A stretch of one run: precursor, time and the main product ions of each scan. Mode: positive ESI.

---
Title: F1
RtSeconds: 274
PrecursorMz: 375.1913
mz: [138.9996,154.9951,179.0343,195.0665,211.0625,212.0669,287.0976,302.1231,319.1266,320.1288,343.1637,344.1669,345.1624,358.1878,359.1909,360.1888,375.1910]
intensity: [0.021,0.046,0.077,0.040,0.180,0.028,0.029,0.066,0.121,0.024,0.593,0.160,0.031,0.954,0.257,0.059,1.000]

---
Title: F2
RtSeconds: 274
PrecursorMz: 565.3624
mz: [119.0618,131.0634,136.0895,143.0640,145.0786,155.0643,157.0806,164.0860,169.0813,171.0983,181.0818,182.0991,183.1012,209.1163,211.1310,223.1321,225.1489,234.0982,251.1286,253.1442,286.1327,563.3511]
intensity: [0.161,0.150,0.185,0.233,0.205,0.130,0.198,0.138,0.138,0.133,0.129,1.000,0.187,0.200,0.142,0.189,0.188,0.188,0.313,0.261,0.130,0.177]

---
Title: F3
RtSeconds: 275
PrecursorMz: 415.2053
mz: [91.0277,103.0285,107.0595,117.0463,119.0617,120.0647,129.0797,133.0436,135.0581]
intensity: [0.076,0.020,0.100,0.041,1.000,0.117,0.029,0.028,0.135]

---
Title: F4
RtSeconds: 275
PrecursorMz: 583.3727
mz: [119.0613,136.0900,143.0641,145.0795,147.0954,155.0643,157.0804,164.0869,169.0812,171.0967,181.0826,182.0988,183.1014,197.1146,209.1155,223.1327,225.1477,234.0977,251.1287,253.1446,432.2477,437.1885]
intensity: [0.071,0.162,0.104,0.117,0.070,0.068,0.128,0.113,0.080,0.108,0.093,1.000,0.171,0.073,0.172,0.277,0.086,0.078,0.324,0.122,0.110,0.082]

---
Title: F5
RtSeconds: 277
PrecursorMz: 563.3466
mz: [119.0625,129.0794,133.0775,136.0902,143.0636,145.0798,155.0644,157.0807,169.0815,171.1006,182.0992,183.0999,209.1165,211.1323,214.1044,226.1455,234.0974,235.1340,251.1300,253.1470,561.3410,563.3547]
intensity: [0.210,0.198,0.202,0.198,0.225,0.395,0.251,0.327,0.230,0.217,1.000,0.376,0.303,0.224,0.198,0.219,0.215,0.211,0.265,0.474,0.432,0.231]

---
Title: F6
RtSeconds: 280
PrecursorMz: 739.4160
mz: [70.0356,102.0295,115.0623,136.0533,198.1071,226.1036,227.1036,231.0824,240.2168,249.1451,342.2539,370.2519,371.2529,389.1720,546.2723,554.7844,555.2842,555.7874,644.0074,645.0165,725.4091,739.4185]
intensity: [0.220,0.284,0.671,0.476,0.321,1.000,0.122,0.198,0.324,0.124,0.229,0.465,0.149,0.257,0.114,0.237,0.286,0.137,0.471,0.151,0.126,0.180]

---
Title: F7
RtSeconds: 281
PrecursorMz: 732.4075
mz: [70.0359,84.0166,86.0691,102.0297,115.0625,136.0535,198.1068,226.1038,227.1048,231.0832,249.1460,254.2347,356.2714,384.2673,385.2708,389.1754,540.7692,541.2696,723.4012,723.9000,724.3988,732.4065]
intensity: [0.184,0.127,0.150,0.417,0.792,0.775,0.216,1.000,0.140,0.203,0.142,0.384,0.354,0.602,0.173,0.166,0.304,0.181,0.155,0.156,0.126,0.437]

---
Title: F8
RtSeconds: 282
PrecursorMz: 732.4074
mz: [70.0358,84.0170,86.0693,101.0455,102.0295,115.0624,136.0536,198.1066,226.1032,231.0831,249.1452,254.2350,302.1236,356.2714,384.2676,385.2698,389.1761,540.7680,541.2698,723.3986,723.8997,732.4063]
intensity: [0.211,0.132,0.198,0.127,0.418,0.917,0.817,0.215,1.000,0.174,0.171,0.340,0.126,0.324,0.597,0.127,0.192,0.202,0.168,0.125,0.155,0.351]

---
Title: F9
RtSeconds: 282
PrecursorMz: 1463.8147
mz: [751.3837,751.8767,966.4613,967.4661,968.4653,1080.5415,1445.8069,1446.7950,1447.7787,1463.8140]
intensity: [0.006,0.008,0.034,0.019,0.006,0.009,0.008,0.007,0.007,1.000]

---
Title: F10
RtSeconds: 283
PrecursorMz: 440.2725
mz: [86.0680,93.0431,95.0610,98.9586,109.0754,110.0470,117.0454,120.0553,129.0791,136.0524,145.0797,154.9891,195.1002,197.1168,211.1266,229.1420,268.2509,269.2581,299.2465,300.2512,437.1871,438.1923]
intensity: [0.032,0.026,0.039,0.030,0.032,0.048,0.033,0.035,0.027,0.040,0.057,0.049,0.027,0.025,0.029,0.034,0.145,0.065,1.000,0.215,0.056,0.049]

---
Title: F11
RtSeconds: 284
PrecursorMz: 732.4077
mz: [70.0358,84.0168,86.0693,102.0297,115.0623,136.0536,169.0777,198.1068,226.1035,227.1043,231.0834,249.1461,254.2338,302.1237,356.2720,384.2672,385.2706,389.1761,540.7679,541.2708,620.3081,732.4050]
intensity: [0.177,0.154,0.155,0.429,0.846,0.722,0.122,0.175,1.000,0.134,0.188,0.164,0.298,0.120,0.287,0.456,0.156,0.168,0.172,0.122,0.117,0.255]

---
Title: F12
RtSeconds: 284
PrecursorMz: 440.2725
mz: [70.0354,84.0510,91.0276,93.0423,110.0463,120.0578,129.0802,131.0636,136.0553,154.9870,155.0622,157.0813,171.0968,183.0986,183.1310,197.1127,199.1300,211.1281,268.2523,299.2474,300.2516,438.1889]
intensity: [0.132,0.067,0.054,0.056,0.123,0.078,0.130,0.055,0.084,0.052,0.061,0.062,0.071,0.059,0.099,0.059,0.059,0.066,0.148,1.000,0.315,0.086]

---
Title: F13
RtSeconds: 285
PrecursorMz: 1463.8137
mz: [70.0362,389.1863,485.3022,751.3857,770.3593,781.3625,953.4586,966.4584,967.4752,968.4656,1063.5165,1080.5460,1081.5271,1435.8481,1436.8335,1445.8070,1446.8074,1447.8052,1461.7854,1463.8146]
intensity: [0.018,0.020,0.044,0.018,0.019,0.018,0.018,0.121,0.070,0.036,0.017,0.036,0.022,0.020,0.020,0.035,0.037,0.017,0.016,1.000]

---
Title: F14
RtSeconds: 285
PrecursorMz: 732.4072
mz: [70.0352,86.0698,101.0449,102.0296,115.0624,136.0541,169.0779,198.1069,226.1038,231.0829,249.1480,254.2339,297.1435,356.2716,384.2681,385.2719,540.7668,541.2695,579.2808,622.0295,644.0084,732.4062]
intensity: [0.288,0.299,0.146,0.570,0.897,0.861,0.181,0.160,1.000,0.149,0.139,0.319,0.140,0.278,0.646,0.177,0.213,0.144,0.146,0.161,0.313,0.225]

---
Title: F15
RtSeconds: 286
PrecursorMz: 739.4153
mz: [70.0352,84.0168,86.0690,102.0294,115.0625,136.0536,198.1061,226.1038,227.1062,231.0826,249.1450,268.2517,370.2877,384.2664,389.1767,398.2834,399.2857,540.7684,541.2685,644.0117,730.9082,739.4130]
intensity: [0.205,0.140,0.145,0.351,0.695,0.682,0.242,1.000,0.149,0.164,0.156,0.255,0.216,0.115,0.146,0.371,0.147,0.154,0.136,0.121,0.126,0.314]

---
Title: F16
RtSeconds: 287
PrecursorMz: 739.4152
mz: [70.0358,84.0165,86.0690,102.0295,115.0626,136.0535,141.0803,198.1072,226.1036,227.1060,231.0833,249.1460,268.2506,297.1443,370.2866,389.1751,398.2830,399.2870,540.7697,541.2701,730.9064,739.4117]
intensity: [0.178,0.140,0.198,0.438,0.862,0.752,0.137,0.192,1.000,0.124,0.214,0.164,0.304,0.125,0.247,0.206,0.474,0.152,0.216,0.141,0.141,0.279]

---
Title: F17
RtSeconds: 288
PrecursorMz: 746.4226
mz: [70.0361,84.0173,102.0293,115.0626,136.0534,198.1068,226.1035,227.1050,231.0832,254.2340,356.2706,384.2662,389.1743,554.7844,555.2866,581.8389,582.3388,620.3065,732.4288,732.9266,737.9136,746.4215]
intensity: [0.149,0.120,0.306,0.606,0.334,0.248,1.000,0.146,0.225,0.264,0.253,0.500,0.201,0.319,0.219,0.127,0.108,0.112,0.104,0.109,0.110,0.340]

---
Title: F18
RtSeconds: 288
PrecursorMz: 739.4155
mz: [70.0357,84.0168,86.0694,101.0452,102.0295,115.0624,136.0538,141.0810,198.1066,226.1034,227.1058,231.0822,249.1464,268.2508,370.2881,389.1740,398.2831,399.2867,540.7684,541.2693,730.9073,739.4140]
intensity: [0.214,0.138,0.192,0.129,0.444,0.838,0.807,0.131,0.206,1.000,0.124,0.181,0.131,0.297,0.266,0.179,0.482,0.130,0.196,0.139,0.178,0.307]

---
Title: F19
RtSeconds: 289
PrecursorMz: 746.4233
mz: [70.0354,84.0164,102.0293,115.0624,136.0536,198.1068,226.1034,227.1058,231.0832,254.2349,356.2724,384.2670,389.1758,498.3506,554.7845,555.2852,581.8391,620.3060,732.9280,737.4156,737.9156,746.4233]
intensity: [0.149,0.088,0.300,0.593,0.405,0.215,1.000,0.146,0.180,0.291,0.237,0.427,0.191,0.087,0.342,0.229,0.089,0.088,0.106,0.105,0.099,0.311]

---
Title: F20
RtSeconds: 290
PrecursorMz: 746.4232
mz: [70.0354,102.0298,115.0624,136.0531,169.1153,198.1062,226.1035,227.1056,231.0827,249.1467,254.2348,356.2713,384.2671,385.2701,389.1746,554.7842,555.2840,620.3042,637.3325,732.9223,737.9117,746.4216]
intensity: [0.157,0.304,0.574,0.333,0.087,0.231,1.000,0.127,0.163,0.082,0.182,0.190,0.392,0.092,0.163,0.197,0.208,0.112,0.082,0.084,0.086,0.185]

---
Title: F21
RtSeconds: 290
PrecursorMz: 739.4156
mz: [70.0359,86.0694,102.0292,115.0626,136.0538,137.0574,198.1067,226.1030,227.1056,231.0837,249.1460,268.2519,302.1246,370.2868,380.2702,389.1749,398.2829,399.2844,540.7676,644.0121,737.5092,739.4092]
intensity: [0.195,0.212,0.533,0.870,0.767,0.142,0.188,1.000,0.185,0.204,0.204,0.360,0.145,0.358,0.264,0.174,0.544,0.167,0.142,0.218,0.178,0.292]

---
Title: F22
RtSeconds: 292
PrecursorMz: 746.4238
mz: [70.0353,84.0174,102.0295,115.0629,136.0532,198.1075,226.1028,227.1070,231.0816,254.2348,268.2496,356.2700,370.2875,384.2678,385.2721,389.1748,398.2824,554.7845,555.2853,620.3022,737.4123,746.4279]
intensity: [0.195,0.107,0.340,0.677,0.508,0.316,1.000,0.187,0.305,0.152,0.162,0.206,0.113,0.393,0.104,0.187,0.182,0.194,0.145,0.117,0.108,0.258]

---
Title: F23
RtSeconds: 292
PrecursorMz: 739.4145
mz: [70.0347,86.0710,102.0294,115.0624,136.0531,198.1080,226.1035,231.0839,249.1474,268.2514,370.2899,380.2722,398.2842,399.2835,532.2585,540.7641,620.3077,644.0096,645.0164,730.9084,736.3779,737.5038]
intensity: [0.216,0.155,0.513,0.893,0.565,0.289,1.000,0.295,0.166,0.297,0.227,0.230,0.364,0.167,0.166,0.169,0.153,0.627,0.156,0.208,0.153,0.429]

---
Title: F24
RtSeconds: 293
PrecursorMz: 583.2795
mz: [70.0368,120.0564,127.0629,129.0789,136.0537,143.0585,155.0609,182.0962,197.1141,211.1285,226.1367,263.1264,371.2223,389.2146,441.3043,467.2872,483.2818,484.2876,485.2969,486.3022,487.2986,558.0125]
intensity: [0.125,0.113,0.062,0.251,0.083,0.069,0.072,0.086,0.086,0.065,0.082,0.218,0.065,0.061,0.128,0.083,0.354,0.118,1.000,0.597,0.107,0.163]

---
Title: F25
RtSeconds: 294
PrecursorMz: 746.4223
mz: [70.0362,84.0163,102.0288,115.0618,136.0538,198.1073,226.1033,227.1016,231.0830,249.1434,254.2334,268.2514,356.2699,370.2911,384.2686,389.1754,398.2834,547.7731,548.2790,554.7819,582.3359,746.4137]
intensity: [0.210,0.142,0.347,0.523,0.308,0.125,1.000,0.130,0.173,0.087,0.177,0.125,0.114,0.107,0.186,0.159,0.113,0.129,0.089,0.130,0.076,0.175]

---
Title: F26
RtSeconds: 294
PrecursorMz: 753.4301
mz: [70.0359,86.0693,102.0297,115.0622,136.0536,198.1067,226.1031,227.1066,231.0823,268.2515,269.2560,370.2879,380.2724,389.1749,398.2821,399.2842,554.7860,555.2824,589.3494,637.3351,744.4225,753.4303]
intensity: [0.127,0.101,0.352,0.670,0.366,0.261,1.000,0.137,0.187,0.299,0.105,0.219,0.115,0.200,0.507,0.132,0.284,0.238,0.102,0.107,0.112,0.210]

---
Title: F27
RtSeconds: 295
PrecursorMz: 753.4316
mz: [70.0359,84.0170,86.0688,102.0294,115.0626,136.0540,198.1067,226.1038,227.1068,231.0818,268.2509,370.2878,389.1746,398.2832,399.2862,554.7857,555.2855,555.7884,620.3089,739.4354,744.9256,753.4307]
intensity: [0.144,0.110,0.098,0.326,0.523,0.351,0.215,1.000,0.108,0.142,0.272,0.186,0.177,0.341,0.106,0.250,0.177,0.096,0.104,0.098,0.095,0.251]

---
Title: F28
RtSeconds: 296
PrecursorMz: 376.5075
mz: [70.0359,84.0533,116.0450,120.0585,129.0791,130.9784,136.0544,148.9901,167.0035,223.0323,255.2174,256.2217,318.2273,320.2046,320.2400,358.1823,374.3146]
intensity: [0.080,0.078,0.053,0.124,0.122,0.273,0.062,0.326,0.172,0.302,1.000,0.151,0.184,0.064,0.073,0.055,0.077]

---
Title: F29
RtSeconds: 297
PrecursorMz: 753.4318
mz: [70.0356,84.0173,86.0689,102.0292,115.0621,136.0535,198.1064,226.1033,227.1055,231.0820,249.1448,268.2504,370.2876,389.1772,398.2836,399.2865,512.3668,554.7867,555.2883,588.8453,620.3091,753.4259]
intensity: [0.188,0.088,0.115,0.351,0.587,0.371,0.193,1.000,0.126,0.204,0.129,0.235,0.204,0.142,0.381,0.123,0.091,0.181,0.192,0.105,0.093,0.205]

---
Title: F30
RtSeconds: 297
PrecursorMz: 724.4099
mz: [70.0358,84.0166,86.0689,102.0294,115.0627,136.0539,141.0812,169.0779,198.1056,226.1032,227.1080,231.0829,247.0924,249.1454,302.1224,368.2717,389.1754,482.3560,523.2534,579.2764,620.3063,724.4114]
intensity: [0.178,0.114,0.308,0.441,0.960,0.782,0.157,0.139,0.153,1.000,0.115,0.196,0.136,0.167,0.142,0.453,0.207,0.137,0.129,0.133,0.143,0.129]

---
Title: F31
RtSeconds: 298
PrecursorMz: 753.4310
mz: [70.0364,86.0688,102.0294,115.0619,136.0536,169.1141,198.1072,199.1102,226.1027,231.0807,247.0947,263.1248,268.2512,360.1805,370.2892,398.2831,399.2845,554.7861,555.2798,588.8477,620.3049,637.3303]
intensity: [0.221,0.154,0.371,0.616,0.454,0.149,0.268,0.127,1.000,0.259,0.109,0.130,0.333,0.093,0.296,0.452,0.114,0.264,0.142,0.141,0.147,0.096]

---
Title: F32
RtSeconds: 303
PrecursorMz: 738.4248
mz: [70.0376,84.0164,102.0291,115.0620,136.0552,198.1067,226.1039,227.1081,229.1033,231.0840,263.1258,368.2712,389.1775,554.7850,555.2864,573.8523,607.3066,620.3135,644.0102,645.0141,724.4263,738.4218]
intensity: [0.177,0.121,0.481,0.996,0.251,0.227,1.000,0.184,0.098,0.193,0.185,0.361,0.195,0.315,0.281,0.100,0.100,0.108,0.929,0.133,0.110,0.143]

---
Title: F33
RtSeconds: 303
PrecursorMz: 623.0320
mz: [269.9249,287.9346,289.9319,290.9160,291.9278,311.9370,329.9485,331.9438,351.9511,353.9476,373.9552,393.9644,413.9703,415.9672,455.9833,457.9785,475.9893,477.9852,540.0040,541.0066,558.0148,623.0314]
intensity: [0.051,0.042,0.075,0.044,0.047,0.042,0.045,0.127,0.097,0.057,0.047,0.250,0.147,0.138,0.210,0.071,0.230,0.404,1.000,0.099,0.350,0.876]

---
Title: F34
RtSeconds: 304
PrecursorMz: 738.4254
mz: [70.0355,84.0167,102.0297,115.0129,115.0619,116.0680,136.0526,169.1151,198.1052,226.1033,227.1084,231.0801,263.1251,265.1220,368.2680,389.1740,546.2736,554.7857,555.2874,620.3105,644.0150,645.0107]
intensity: [0.256,0.142,0.214,0.113,0.580,0.094,0.376,0.136,0.121,0.773,0.089,0.106,0.207,0.094,0.303,0.224,0.094,0.132,0.098,0.111,1.000,0.179]

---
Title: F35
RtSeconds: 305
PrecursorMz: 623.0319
mz: [269.9243,287.9355,289.9321,290.9160,291.9272,329.9488,331.9437,351.9509,353.9477,373.9570,393.9634,395.9608,413.9708,415.9666,455.9823,457.9775,475.9901,477.9855,540.0036,541.0063,558.0151,623.0320]
intensity: [0.050,0.048,0.084,0.056,0.050,0.048,0.134,0.093,0.053,0.053,0.245,0.041,0.160,0.140,0.206,0.072,0.251,0.408,1.000,0.102,0.327,0.788]

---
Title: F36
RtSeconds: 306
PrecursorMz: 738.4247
mz: [86.0698,102.0286,115.0104,115.0614,136.0529,189.0702,198.1064,226.1040,244.1136,263.1289,268.1145,283.2512,368.2754,389.1731,407.2025,411.1566,504.2892,541.2634,573.8430,622.0369,644.0135,645.0151]
intensity: [0.111,0.216,0.083,0.209,0.209,0.063,0.078,0.173,0.078,0.091,0.050,0.058,0.079,0.063,0.053,0.056,0.044,0.048,0.045,0.053,1.000,0.168]

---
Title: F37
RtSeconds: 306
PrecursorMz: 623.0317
mz: [269.9238,287.9360,289.9315,290.9172,291.9281,311.9370,329.9485,331.9439,351.9512,353.9478,393.9638,395.9600,413.9713,415.9661,455.9820,457.9783,475.9893,477.9849,540.0033,541.0065,558.0151,623.0309]
intensity: [0.044,0.057,0.075,0.048,0.050,0.041,0.041,0.141,0.106,0.046,0.250,0.055,0.149,0.143,0.221,0.071,0.242,0.413,1.000,0.093,0.325,0.842]

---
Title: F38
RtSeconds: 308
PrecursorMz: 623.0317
mz: [125.9683,269.9247,287.9350,289.9319,290.9160,329.9483,331.9440,351.9516,353.9485,373.9578,393.9633,395.9597,413.9704,415.9664,455.9824,457.9780,475.9890,477.9847,540.0034,541.0068,558.0148,623.0314]
intensity: [0.051,0.051,0.054,0.089,0.051,0.047,0.140,0.099,0.050,0.049,0.266,0.046,0.172,0.145,0.222,0.071,0.253,0.383,1.000,0.088,0.322,0.794]

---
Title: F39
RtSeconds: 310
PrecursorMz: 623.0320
mz: [125.9689,269.9246,287.9362,289.9318,290.9159,329.9487,331.9441,351.9514,353.9473,373.9577,393.9637,395.9602,413.9706,415.9668,455.9830,457.9782,475.9892,477.9851,540.0040,541.0073,558.0144,623.0314]
intensity: [0.047,0.045,0.047,0.080,0.045,0.052,0.155,0.100,0.046,0.046,0.248,0.049,0.148,0.137,0.222,0.081,0.242,0.377,1.000,0.100,0.333,0.785]

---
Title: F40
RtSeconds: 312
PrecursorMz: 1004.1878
mz: [120.0579,129.0801,184.0878,212.0880,230.0671,247.0927,326.1363,327.1212,328.1207,344.0789,344.1467,345.1502,358.2059,362.0944,481.1726,509.1718,511.1595,530.2178,608.2373,644.2658,645.2656,1004.1984]
intensity: [0.093,0.037,0.043,0.227,0.034,0.100,0.063,0.175,0.050,0.053,1.000,0.148,0.053,0.079,0.042,0.138,0.036,0.081,0.086,0.088,0.034,0.064]

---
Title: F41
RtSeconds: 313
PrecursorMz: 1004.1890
mz: [120.0570,129.0789,167.0652,212.0855,213.0913,247.0875,301.1118,327.1184,344.0828,344.1477,345.1526,346.1502,358.1952,359.2111,362.0903,509.1633,510.1750,511.1648,608.2322,608.2742,644.2619,1004.1929]
intensity: [0.072,0.059,0.054,0.137,0.070,0.080,0.054,0.188,0.055,1.000,0.180,0.070,0.145,0.057,0.076,0.145,0.099,0.051,0.053,0.065,0.097,0.118]

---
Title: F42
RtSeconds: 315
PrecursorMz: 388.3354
mz: [88.0499,95.0596,114.0692,120.0578,130.9765,131.9872,132.0789,133.0838,148.9918,150.0898,167.0047,283.2516,284.2530,388.3329]
intensity: [0.080,0.056,0.100,0.045,0.055,0.040,0.862,0.092,0.074,0.052,0.074,1.000,0.286,0.143]

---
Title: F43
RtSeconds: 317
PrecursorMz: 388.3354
mz: [88.0483,110.0473,120.0571,130.9785,132.0793,148.9909,167.0358,207.0153,209.0184,223.0465,225.0272,226.0251,281.0371,283.2521,284.2555,299.0511,344.2127,388.3373]
intensity: [0.065,0.045,0.082,0.124,0.634,0.044,0.047,0.087,0.054,0.107,0.444,0.087,0.119,1.000,0.139,0.189,0.106,0.072]

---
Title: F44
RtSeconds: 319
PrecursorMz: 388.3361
mz: [79.0266,84.0532,130.9785,132.0794,133.0801,149.0228,167.0364,169.0125,207.0191,223.0473,224.0472,225.0279,226.0274,227.0237,266.9793,281.0394,283.0177,283.2528,299.0490,344.2152]
intensity: [0.052,0.122,0.078,0.245,0.058,0.094,0.078,0.053,0.219,0.526,0.086,1.000,0.190,0.121,0.051,0.160,0.095,0.310,0.378,0.049]

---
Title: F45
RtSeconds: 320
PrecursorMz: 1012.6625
mz: [199.1634,227.1602,229.1026,245.1708,300.2068,326.2330,328.2004,329.2032,360.2043,423.2819,441.2876,442.2877,459.2763,554.3759,555.3828,556.3911,572.3715,653.4470,654.4525,685.4493,686.4560,687.4617]
intensity: [0.162,0.222,0.076,0.068,0.077,0.096,0.514,0.091,0.063,0.050,1.000,0.190,0.096,0.680,0.184,0.053,0.079,0.316,0.140,0.471,0.155,0.055]

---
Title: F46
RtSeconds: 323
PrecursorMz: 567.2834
mz: [70.0360,84.0526,105.0453,119.0626,127.0636,129.0803,133.0809,145.0787,155.0613,159.0946,197.1138,225.1515,425.3069,469.3035,470.3053,471.3109,565.3199,565.3563]
intensity: [0.057,0.061,0.056,0.056,0.075,0.056,0.089,0.060,0.059,0.053,0.075,0.060,0.104,1.000,0.508,0.075,0.068,0.064]

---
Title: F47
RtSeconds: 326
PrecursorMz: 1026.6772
mz: [86.0693,199.1647,227.1607,245.1725,326.2351,328.1778,342.2184,343.2218,360.2048,441.2664,442.2689,455.3065,456.3107,459.2758,554.3537,568.3932,569.3962,572.3635,667.4639,668.4662,685.4510,686.4548]
intensity: [0.075,0.085,0.245,0.078,0.114,0.164,0.674,0.117,0.076,0.464,0.111,1.000,0.250,0.126,0.071,0.710,0.294,0.111,0.371,0.152,0.618,0.230]

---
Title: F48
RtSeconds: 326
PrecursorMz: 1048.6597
mz: [245.1718,342.2150,441.2720,455.3068,463.2547,568.3893,569.3873,685.4424,707.4322,708.4358,709.4354,804.4763,805.4712,806.4793,878.4942,935.5750,936.5673,1030.6459,1046.6454,1048.6599]
intensity: [0.007,0.008,0.007,0.006,0.010,0.011,0.006,0.006,0.038,0.017,0.008,0.039,0.018,0.007,0.006,0.028,0.012,0.007,0.011,1.000]

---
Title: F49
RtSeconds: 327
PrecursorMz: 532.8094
mz: [86.0691,263.1281,362.1925,362.6932,366.2197,374.7234,375.2234,391.1785,401.7097,410.7166,411.2175,419.7201,420.2206,426.7134,467.2638,467.7705,468.2551,476.2655,476.7687,477.2737,530.3558,532.8118]
intensity: [0.196,0.193,0.369,0.151,0.099,0.476,0.333,0.126,0.103,0.449,0.263,0.248,0.115,0.096,0.169,0.116,0.098,1.000,0.588,0.251,0.111,0.877]

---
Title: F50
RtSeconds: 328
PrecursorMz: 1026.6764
mz: [86.0694,199.1637,227.1599,245.1725,326.2343,328.1778,342.2183,343.2227,360.2054,441.2654,442.2674,455.3070,456.3093,459.2759,554.3524,568.3930,569.3981,572.3619,667.4623,668.4649,685.4523,686.4543]
intensity: [0.086,0.070,0.234,0.070,0.098,0.157,0.605,0.113,0.076,0.436,0.089,1.000,0.225,0.101,0.099,0.599,0.212,0.087,0.309,0.120,0.543,0.221]

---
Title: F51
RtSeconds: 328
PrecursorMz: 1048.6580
mz: [441.2676,455.3059,488.2883,569.3975,578.4253,594.3370,685.4455,707.4291,708.4420,804.4791,805.4876,878.4861,935.5693,936.5775,1046.6366,1048.6588]
intensity: [0.017,0.010,0.009,0.014,0.008,0.012,0.009,0.056,0.015,0.042,0.026,0.011,0.024,0.012,0.019,1.000]

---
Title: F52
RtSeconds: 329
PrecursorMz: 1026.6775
mz: [86.0683,227.1606,245.1727,326.2323,328.1777,342.2178,343.2224,441.2672,442.2661,455.3070,456.3073,457.3115,459.2784,554.3529,568.3962,569.3949,570.4012,572.3652,667.4645,668.4658,685.4490,686.4541]
intensity: [0.111,0.169,0.127,0.102,0.168,0.730,0.167,0.528,0.119,1.000,0.238,0.112,0.094,0.094,0.682,0.248,0.084,0.096,0.368,0.179,0.702,0.334]

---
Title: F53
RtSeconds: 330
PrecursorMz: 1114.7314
mz: [86.0698,227.1602,326.2341,328.1764,356.2357,357.2372,416.2406,441.2684,442.2758,469.3242,470.3235,515.3035,533.3195,582.4088,583.4155,646.4019,681.4811,682.4846,759.4907,760.4922,761.4973,1096.7212]
intensity: [0.148,0.304,0.136,0.208,0.623,0.166,0.094,0.609,0.084,1.000,0.316,0.088,0.141,0.923,0.313,0.131,0.454,0.185,0.756,0.333,0.100,0.097]

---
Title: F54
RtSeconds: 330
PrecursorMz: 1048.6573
mz: [707.4253,804.4884,935.5744,1048.6538]
intensity: [0.068,0.053,0.043,1.000]

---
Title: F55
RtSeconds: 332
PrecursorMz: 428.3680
mz: [85.0738,95.0587,97.0751,99.0201,111.0528,167.0016,295.1361,309.2687,310.2732,311.2784,428.3734]
intensity: [0.047,0.076,0.048,0.045,0.039,0.045,0.068,1.000,0.242,0.055,0.090]

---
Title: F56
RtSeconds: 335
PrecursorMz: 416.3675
mz: [283.2513,284.2549,297.2670,298.2705,416.3697]
intensity: [0.302,0.076,1.000,0.227,0.048]

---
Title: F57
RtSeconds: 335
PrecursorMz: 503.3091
mz: [145.0815,229.1395,311.2845,337.2178,389.2410,390.2421,441.3080,459.3192,485.3149,501.3293,503.3091]
intensity: [0.061,0.065,0.175,0.069,0.209,0.085,0.069,0.060,0.056,0.127,1.000]

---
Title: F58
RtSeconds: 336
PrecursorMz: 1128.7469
mz: [199.1637,227.1588,328.1772,370.2518,371.2524,416.2338,434.2428,441.2647,442.2676,483.3401,484.3419,533.3145,554.3541,596.4273,597.4291,598.4358,695.4973,696.4964,741.4780,759.4890,760.4908,761.4955]
intensity: [0.078,0.178,0.221,0.604,0.159,0.092,0.106,0.664,0.174,1.000,0.281,0.174,0.095,0.792,0.294,0.076,0.514,0.164,0.104,0.652,0.329,0.098]

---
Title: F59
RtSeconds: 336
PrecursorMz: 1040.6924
mz: [86.0697,199.1650,227.1605,326.2337,328.1780,356.2346,357.2396,360.2043,441.2660,442.2689,459.2763,469.3233,470.3265,554.3510,572.3633,582.4105,583.4134,681.4797,682.4839,685.4502,686.4525,687.4576]
intensity: [0.103,0.107,0.276,0.111,0.174,0.709,0.136,0.076,0.567,0.127,0.130,1.000,0.271,0.087,0.122,0.840,0.262,0.395,0.169,0.804,0.340,0.070]

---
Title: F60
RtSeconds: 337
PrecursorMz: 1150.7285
mz: [311.2798,463.2532,483.3476,596.4301,597.4323,781.4742,832.5065,833.5056,834.5095,1147.6993,1150.7278]
intensity: [0.007,0.007,0.008,0.010,0.012,0.036,0.069,0.019,0.009,0.007,1.000]

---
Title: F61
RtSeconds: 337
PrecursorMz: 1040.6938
mz: [86.0694,199.1636,227.1603,229.1036,245.1721,326.2350,328.1768,356.2352,357.2378,441.2657,442.2700,459.2772,469.3233,470.3275,554.3522,572.3645,582.4097,583.4136,681.4791,682.4820,685.4507,686.4541]
intensity: [0.069,0.086,0.256,0.070,0.074,0.097,0.162,0.727,0.144,0.513,0.122,0.106,1.000,0.263,0.109,0.104,0.749,0.254,0.351,0.146,0.695,0.253]

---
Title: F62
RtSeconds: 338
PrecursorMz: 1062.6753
mz: [86.0691,231.0665,258.0944,302.1043,417.1371,469.3234,530.2252,531.2260,682.4819,685.4484,707.4355,708.4348,709.4299,818.4942,819.4904,949.5878,950.5876,1060.6619,1062.6740]
intensity: [0.005,0.009,0.005,0.008,0.014,0.007,0.008,0.006,0.005,0.009,0.045,0.022,0.006,0.036,0.012,0.020,0.009,0.007,1.000]

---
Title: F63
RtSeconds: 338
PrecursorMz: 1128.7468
mz: [199.1629,206.1218,227.1611,326.2353,328.1780,370.2523,371.2548,441.2661,442.2687,465.3250,483.3399,484.3416,533.3186,554.3547,596.4258,597.4299,695.4988,696.5031,741.4760,759.4874,760.4918,1110.7363]
intensity: [0.093,0.096,0.319,0.086,0.156,0.649,0.146,0.652,0.137,0.089,1.000,0.223,0.133,0.114,0.816,0.277,0.472,0.184,0.119,0.699,0.258,0.100]

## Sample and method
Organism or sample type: Staphylococcus sp.
Mass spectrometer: impact HD
Setting: human skin isolate
Extract: SPE HLB, 100% MeOH elution
Material: culture extract of skin isolate
Medium: TSB
Dataset: Human Skin Microbiome Isolates
Repository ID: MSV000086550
